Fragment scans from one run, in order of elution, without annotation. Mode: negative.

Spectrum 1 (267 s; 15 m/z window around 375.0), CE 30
375.19 2
374.19 9
373.18 35
264.90 4
236.91 3
212.07 4
211.07 13
210.07 100
195.05 4
174.96 2
163.11 4
146.96 4
130.98 2

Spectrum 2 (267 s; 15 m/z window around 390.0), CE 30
382.86 26
378.88 19
350.89 23
342.90 25
330.88 21
326.90 22
326.87 29
314.90 26
294.90 29
264.90 24
260.94 39
236.91 27
232.95 45
220.93 28
210.90 29
204.95 27
174.96 80
146.96 100
132.98 31
130.98 45
118.96 32
102.99 27

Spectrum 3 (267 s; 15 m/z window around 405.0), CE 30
405.28 12
389.25 11
387.28 11
368.88 7
354.86 7
338.87 10
328.89 9
310.87 16
306.91 8
278.92 7
276.92 20
274.96 7
248.92 17
236.91 7
220.93 13
174.95 51
160.98 8
146.96 100
132.98 12
130.98 8
118.96 18
76.97 8

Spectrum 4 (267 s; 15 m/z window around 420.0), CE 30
395.88 10
394.88 15
382.86 9
366.88 27
356.90 17
350.89 10
338.89 10
294.90 10
276.92 11
264.90 10
248.93 11
220.93 9
174.95 82
160.98 12
158.98 13
146.96 100
132.98 10
130.98 15
118.97 20
113.06 10
87.01 11
57.03 9

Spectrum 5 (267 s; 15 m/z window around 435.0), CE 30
431.22 20
428.84 15
410.85 42
394.84 13
392.27 12
391.28 18
382.86 59
372.87 13
356.90 13
354.87 24
326.90 19
310.87 24
304.92 18
264.90 45
236.91 16
225.12 11
213.30 12
174.96 100
146.96 100
118.96 20
97.06 16
59.01 10

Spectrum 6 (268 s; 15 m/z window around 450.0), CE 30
442.83 89
427.85 51
426.85 77
389.26 84
338.87 90
328.88 46
326.86 49
325.18 50
314.90 47
264.90 100
236.91 62
146.96 73
122.42 46
113.25 43
113.06 52
97.06 89
87.01 58
81.60 47
76.76 42
75.72 42
61.99 53
57.03 83

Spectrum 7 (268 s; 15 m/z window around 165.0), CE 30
164.95 3
160.98 2
154.95 28
152.97 7
150.94 9
146.96 35
136.97 3
136.93 6
134.96 4
132.98 74
131.98 7
130.98 49
122.96 2
118.96 80
104.99 29
103.99 5
102.99 42
94.98 8
90.97 8
86.99 3
76.97 3
68.99 100

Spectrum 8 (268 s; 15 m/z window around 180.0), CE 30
178.93 2
174.96 6
168.96 11
168.95 5
154.95 23
150.95 3
150.94 3
147.96 3
146.96 100
118.96 58

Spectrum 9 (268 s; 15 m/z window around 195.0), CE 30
195.14 3
186.97 9
182.98 20
182.96 6
180.96 7
178.93 18
176.93 10
172.93 3
170.96 5
170.94 4
169.96 14
168.96 100
168.95 24
156.94 9
155.95 11
154.95 22
152.97 3
150.94 16
134.96 2
118.96 5
104.99 4
76.97 4

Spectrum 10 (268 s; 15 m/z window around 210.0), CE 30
208.96 6
208.10 3
207.01 3
204.03 18
197.99 6
196.94 7
194.93 3
182.98 3
182.96 19
181.97 20
180.96 100
178.93 3
168.96 3
164.95 3
162.95 11
159.01 6
158.01 3
153.97 3
152.97 16
144.01 12
134.96 10
118.96 4

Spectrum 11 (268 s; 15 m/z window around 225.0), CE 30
224.94 10
223.08 14
221.15 2
198.94 5
197.94 5
196.94 100
195.98 2
194.98 12
180.96 11
179.93 2
178.95 3
178.93 31
176.96 2
168.95 9
166.99 5
150.94 5
148.98 2
146.96 2
132.98 3
118.96 3
104.99 3
94.98 4

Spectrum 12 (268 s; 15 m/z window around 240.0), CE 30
238.95 10
218.97 9
212.94 9
210.96 46
210.90 22
204.95 15
196.94 100
194.93 18
192.93 12
178.95 11
178.93 22
176.96 9
174.95 8
168.95 13
154.95 9
146.96 14
132.98 12
130.98 8
118.96 12
104.99 8
102.99 13
74.99 8

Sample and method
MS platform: Thermo Q Exactive Orbitrap
Method: negative ion mode, C18 reversed phase
Run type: standard
Material: small molecule standard mixes
Sample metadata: sample source: standards (STD); pulldowngroup: standards; chromatography: Reversed phase; Thermo Hypersil GOLD aQ C18 (100 x 2.1mm,1.9um)
Project: The native small molecule interaction landscape of transcription factors and essential enzymes in E. coli
